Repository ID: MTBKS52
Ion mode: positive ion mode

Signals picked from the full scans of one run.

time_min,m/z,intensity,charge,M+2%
3.02,146.062,2.2e1,-,-
3.04,136.059,1.3e1,-,-
3.04,450.157,1.6e1,-,-
3.07,115.965,1.7e1,-,-
3.07,117.935,1.3e1,-,-
3.08,231.173,5.8e1,-,-
3.09,149.044,1.4e1,-,-
3.11,111.985,1.4e1,-,-
3.11,110.016,1.3e1,-,-
3.12,111.979,1.4e1,-,-
3.13,135.098,1.4e1,-,-
3.16,186.960,3.1e1,-,-
3.17,229.152,2.8e1,-,-
3.19,130.968,5.5e1,-,-
3.20,145.932,1.4e1,-,-
3.21,112.956,1.3e1,-,-
3.22,113.964,6.0e1,-,-
3.22,411.087,3.8e1,-,-
3.23,406.131,7.0e1,-,-
3.23,186.958,3.1e1,-,-
3.23,787.184,1.7e1,-,-
3.27,145.927,1.4e1,-,-
3.29,339.093,5.6e1,-,-
3.31,154.993,1.8e1,-,-
3.32,295.112,1.9e1,-,-
3.32,205.093,1.6e1,-,-
3.37,581.154,1.8e1,1,-
3.37,100.510,1.5e1,-,-
3.38,114.091,2.5e1,-,-
3.40,599.161,4.1e1,-,-
3.42,114.969,1.7e1,-,-
3.42,130.965,5.7e1,1,-
3.45,128.952,5.2e1,-,-
3.45,147.041,1.7e1,-,-
3.46,788.240,1.8e1,-,-
3.47,141.959,4.7e1,-,-
3.47,186.957,3.3e1,-,-
3.47,112.962,1.4e1,-,-
3.48,693.084,3.2e1,-,-
3.51,436.176,2.9e1,-,-
3.51,583.158,2.6e1,-,-
3.55,127.073,3.0e1,-,-
3.55,186.950,2.8e1,-,-
3.57,128.950,3.7e1,-,-
3.59,636.062,1.3e1,-,-
3.60,1214.209,6.5e1,1,-
3.60,608.608,5.0e1,-,-
3.60,597.141,3.4e1,-,-
3.60,318.035,2.7e1,-,-
3.60,1794.344,1.6e1,-,-
3.60,461.098,1.3e1,-,-
3.61,681.076,4.3e1,-,-
3.61,680.060,3.9e1,-,-
3.61,338.549,3.7e1,-,-
3.61,114.074,1.3e1,-,-
3.62,585.457,1.9e1,-,-
3.62,437.180,1.3e1,-,-
3.63,579.127,6.9e1,-,-
3.63,693.077,5.4e1,-,-
3.63,130.157,2.2e1,-,-
3.64,141.959,3.8e1,-,-
3.64,495.291,2.8e1,-,-
3.64,111.986,1.6e1,-,-
3.67,191.149,2.0e1,-,-
3.69,436.176,4.0e1,-,-
3.70,467.115,4.2e1,-,-
3.70,147.045,2.0e1,-,-
3.70,114.975,1.6e1,-,-
3.70,141.956,4.1e1,-,-
3.71,401.156,5.0e1,-,-
3.71,111.019,3.7e1,-,-
3.72,128.954,5.0e1,-,-
3.73,130.964,5.7e1,-,-
3.75,186.956,3.1e1,-,-
3.75,115.963,1.7e1,-,-
3.76,410.189,1.8e1,-,-
3.77,113.966,5.7e1,-,-
3.77,407.178,2.8e1,-,-
3.78,744.217,1.6e1,-,-
3.78,171.991,1.4e1,-,-
3.78,112.012,1.4e1,-,-
3.80,597.148,5.4e1,-,-
3.80,614.136,5.0e1,-,-
3.80,681.071,4.6e1,1,39
3.80,338.548,4.3e1,2,-
3.81,925.140,2.0e1,-,-
3.82,177.053,3.7e1,-,-
3.84,141.961,3.6e1,-,-
3.85,1217.184,2.0e1,-,-
3.85,279.142,1.7e1,-,-
3.85,157.999,1.3e1,-,-
3.86,608.601,4.3e1,-,-
3.86,407.166,2.6e1,-,-
3.86,600.108,5.0e1,1,28
3.87,1199.207,4.6e1,-,-
3.87,585.138,3.0e1,-,-
3.87,1201.222,1.5e1,-,-
3.89,1130.316,5.7e1,-,-
3.89,618.062,3.7e1,-,-
3.92,385.130,5.5e1,-,-
